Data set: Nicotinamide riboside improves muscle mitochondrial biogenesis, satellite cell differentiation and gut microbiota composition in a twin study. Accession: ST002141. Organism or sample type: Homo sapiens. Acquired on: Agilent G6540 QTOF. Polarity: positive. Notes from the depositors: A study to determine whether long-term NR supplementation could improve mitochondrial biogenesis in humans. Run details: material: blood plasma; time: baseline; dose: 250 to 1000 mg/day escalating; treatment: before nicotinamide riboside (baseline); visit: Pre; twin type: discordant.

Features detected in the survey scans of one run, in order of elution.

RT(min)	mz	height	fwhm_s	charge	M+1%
1.03	740.518	6.9e2	6	-	-
1.03	173.165	6.8e2	5	-	-
1.04	384.275	1.6e3	5	-	-
1.04	1430.143	8.5e2	4	1	65
1.05	274.201	1.8e3	4	-	-
1.05	779.535	1.2e3	3	-	-
1.05	1402.110	1.2e3	4	1	77
1.05	732.552	8.9e2	7	-	-
1.05	1461.133	8.8e2	4	1	59
1.05	792.460	7.7e2	6	1	63
1.05	227.129	7.4e2	2	-	-
1.05	157.169	5.3e2	6	-	-
1.05	1459.119	5.2e2	3	1	84
1.05	1485.137	5.2e2	4	1	57
1.05	830.437	4.7e2	4	-	-
1.05	802.488	4.6e2	6	-	-
1.05	730.035	4.6e2	3	-	-
1.05	790.446	4.1e2	4	-	-
1.06	394.207	7.7e2	5	-	-
1.06	1391.116	5.5e2	3	1	128
1.07	1378.110	1.4e3	3	1	84
1.07	180.065	1.4e3	3	-	-
1.07	1376.096	1.3e3	3	1	77
1.07	356.191	1.1e3	4	-	-
1.07	162.127	9.1e2	4	-	-
1.07	316.321	6.7e2	18	-	-
1.07	273.218	6.2e2	6	-	-
1.07	753.522	5.2e2	5	-	-
1.07	711.538	5.1e2	5	-	-
1.07	754.531	4.2e2	7	-	-
1.08	723.541	1.4e3	8	-	-
1.08	739.516	1.2e3	6	-	-
1.08	113.107	5.0e2	7	-	-
1.08	125.089	4.7e2	7	-	-
1.08	498.403	4.6e2	8	-	-
1.09	248.169	1.2e3	4	-	-
1.09	707.491	7.4e2	31	-	-
1.09	382.258	7.2e2	4	-	-
1.09	184.168	7.0e2	6	-	-
1.09	562.421	5.6e2	4	-	-
1.09	829.678	5.0e2	10	-	-
1.09	1350.075	4.3e2	3	-	-
1.09	193.140	4.0e2	2	-	-
1.10	439.382	1.6e3	44	-	-
1.10	370.249	1.4e3	3	-	-
1.10	697.526	1.2e3	5	1	50
1.10	713.499	1.0e3	6	1	50
1.10	322.286	8.0e2	18	-	-
1.10	402.213	6.9e2	4	-	-
1.10	672.524	6.4e2	9	-	-
1.10	156.113	4.8e2	7	-	-
1.10	671.510	3.8e2	6	-	-
1.11	566.427	1.2e3	3	-	-
1.11	377.188	1.1e3	4	-	-
1.11	378.325	7.5e2	14	-	-
1.11	827.665	5.2e2	5	-	-
1.11	679.519	4.2e2	7	-	-
1.11	290.286	3.9e2	7	-	-
1.12	899.637	1.9e3	4	1	52
1.12	488.277	1.8e3	4	-	-
1.12	659.514	1.1e3	5	1	47
1.12	481.363	4.6e2	4	-	-
1.12	472.375	4.4e2	15	-	-
1.13	472.304	1.9e3	5	-	-
1.13	330.228	1.4e3	4	-	-
1.13	921.618	1.3e3	3	1	59
1.13	164.103	8.9e2	2	-	-
1.13	300.204	5.9e2	7	-	-
1.13	587.285	5.1e2	4	-	-
1.13	576.369	4.3e2	5	-	-
1.14	284.186	2.3e3	4	1	30
1.14	251.157	5.7e2	16	-	-
1.14	364.142	5.5e2	10	-	-
1.14	365.345	4.9e2	20	-	-
1.14	256.175	4.3e2	12	-	-
1.14	131.162	3.9e2	13	-	-
1.15	633.495	8.8e2	2	-	-
1.15	266.225	8.4e2	9	-	-
1.15	168.122	6.4e2	15	-	-
1.15	155.118	5.6e2	9	-	-
1.15	688.532	4.7e2	6	-	-
1.15	629.502	3.9e2	7	-	-
1.16	272.186	2.0e3	3	-	-
1.16	199.132	7.0e2	8	-	-
1.16	366.373	5.8e2	4	-	-
1.16	484.387	4.6e2	6	-	-
1.16	454.379	4.1e2	10	-	-
1.16	422.347	3.8e2	12	-	-
1.17	288.290	1.8e3	23	1	31
1.17	297.254	1.4e3	3	-	-
1.17	285.297	7.0e2	11	-	-
1.17	74.096	4.8e2	14	-	-
1.17	428.380	4.8e2	13	-	-
1.17	100.075	4.6e2	4	-	-
1.17	553.402	4.0e2	5	-	-
1.18	302.196	1.4e3	4	-	-
1.18	572.369	1.3e3	4	1	43
1.18	174.149	1.0e3	4	-	-
1.18	312.327	9.5e2	14	-	-
1.18	333.300	8.1e2	21	-	-
1.18	319.282	5.5e2	12	-	-
1.18	246.152	4.7e2	3	-	-
1.19	679.510	6.9e2	19	1	50
1.19	391.285	6.1e2	12	-	-
1.19	142.097	6.1e2	27	-	-
1.19	608.464	5.4e2	4	-	-
1.19	440.381	5.2e2	4	-	-
1.19	116.107	5.0e2	8	-	-
1.19	100.112	4.9e2	2	-	-
1.20	311.314	1.1e3	11	-	-
1.20	538.387	1.1e3	4	1	44
1.20	582.297	8.2e2	4	-	-
1.20	309.298	8.2e2	4	-	-
1.20	665.462	7.3e2	4	-	-
1.20	195.148	5.8e2	9	-	-
1.20	64.015	5.0e2	12	-	-
1.20	372.275	4.8e2	12	-	-
1.20	283.176	4.6e2	13	-	-
1.20	708.496	4.5e2	23	-	-
1.20	369.349	4.1e2	6	-	-
1.21	566.322	1.5e3	4	1	49
1.21	606.451	1.0e3	4	-	-
1.21	536.370	9.7e2	3	-	-
1.21	122.053	8.3e2	4	-	-
1.21	617.468	7.2e2	4	-	-
1.21	170.128	4.6e2	7	-	-
1.22	613.257	9.2e2	4	-	-
1.22	402.285	6.0e2	4	-	-
1.22	710.205	4.1e2	14	-	-
1.23	227.175	1.8e3	13	-	-
1.23	562.326	1.7e3	4	-	-
1.23	594.485	1.1e3	5	-	-
1.23	732.345	1.1e3	3	1	47
1.23	580.431	8.3e2	4	1	45
1.23	229.197	8.0e2	12	-	-
1.23	623.287	7.1e2	3	-	-
1.23	1023.678	6.7e2	2	-	-
1.23	612.248	4.5e2	2	-	-
1.23	145.075	4.2e2	6	-	-
1.23	218.077	3.9e2	5	-	-
1.24	504.344	1.2e3	4	1	42
1.24	340.352	6.5e2	25	-	-
1.24	391.342	6.2e2	23	-	-
1.24	195.185	5.5e2	9	-	-
1.24	621.275	5.1e2	3	-	-
1.25	151.096	2.2e3	18	-	-
1.25	560.310	1.8e3	4	1	32
1.25	398.374	7.1e2	15	-	-
1.25	257.224	5.0e2	5	-	-
1.26	593.333	1.9e3	4	1	41
1.26	578.418	1.3e3	4	1	45
1.26	212.172	5.4e2	4	-	-
1.26	688.518	4.9e2	14	-	-
1.26	208.135	4.4e2	4	-	-
1.27	105.954	1.3e3	14	-	-
1.27	719.568	1.1e3	8	1	52
1.27	999.676	1.0e3	3	1	57
1.27	226.180	9.5e2	6	-	-
1.27	591.453	7.3e2	6	-	-
1.27	109.075	5.1e2	6	-	-
1.27	429.342	4.5e2	9	-	-
1.28	717.556	1.6e3	6	1	52
1.28	598.386	1.2e3	4	1	39
1.28	502.329	1.1e3	7	-	-
1.28	1029.687	9.0e2	3	1	66
1.28	195.148	7.7e2	11	-	-
1.28	203.064	6.8e2	39	-	-
1.28	237.232	6.1e2	2	-	-
1.28	243.206	5.5e2	6	-	-
1.28	272.235	4.9e2	4	-	-
1.28	576.400	4.3e2	4	-	-
1.28	572.455	4.2e2	5	-	-
1.29	466.329	1.5e3	3	-	-
1.29	619.258	5.9e2	2	-	-
1.29	156.112	5.1e2	6	-	-
1.29	213.195	5.0e2	9	-	-
1.29	111.055	4.9e2	9	-	-
1.29	316.249	4.0e2	7	-	-
1.30	595.256	1.3e3	4	-	-
1.30	566.452	1.2e3	4	-	-
1.30	975.678	1.0e3	4	1	57
1.30	574.319	9.6e2	4	-	-
1.30	590.452	8.2e2	4	-	-
1.30	1003.672	6.7e2	3	-	-
1.30	1044.585	5.7e2	2	-	-
1.30	565.566	5.4e2	3	-	-
1.30	1277.898	5.2e2	4	1	68
1.30	199.180	5.2e2	5	-	-
1.30	181.169	5.1e2	9	-	-
1.30	454.372	4.7e2	6	-	-
1.30	409.367	3.9e2	3	-	-
1.30	172.097	3.9e2	5	-	-
1.31	128.082	1.3e3	3	-	-
1.31	1253.902	9.4e2	3	-	-
1.31	596.261	8.9e2	2	-	-
1.31	1281.924	4.8e2	13	-	-
1.31	406.202	4.4e2	15	-	-
1.32	590.321	2.0e3	2	-	-
1.32	1135.671	1.9e3	2	-	-
1.32	590.376	1.3e3	3	-	-
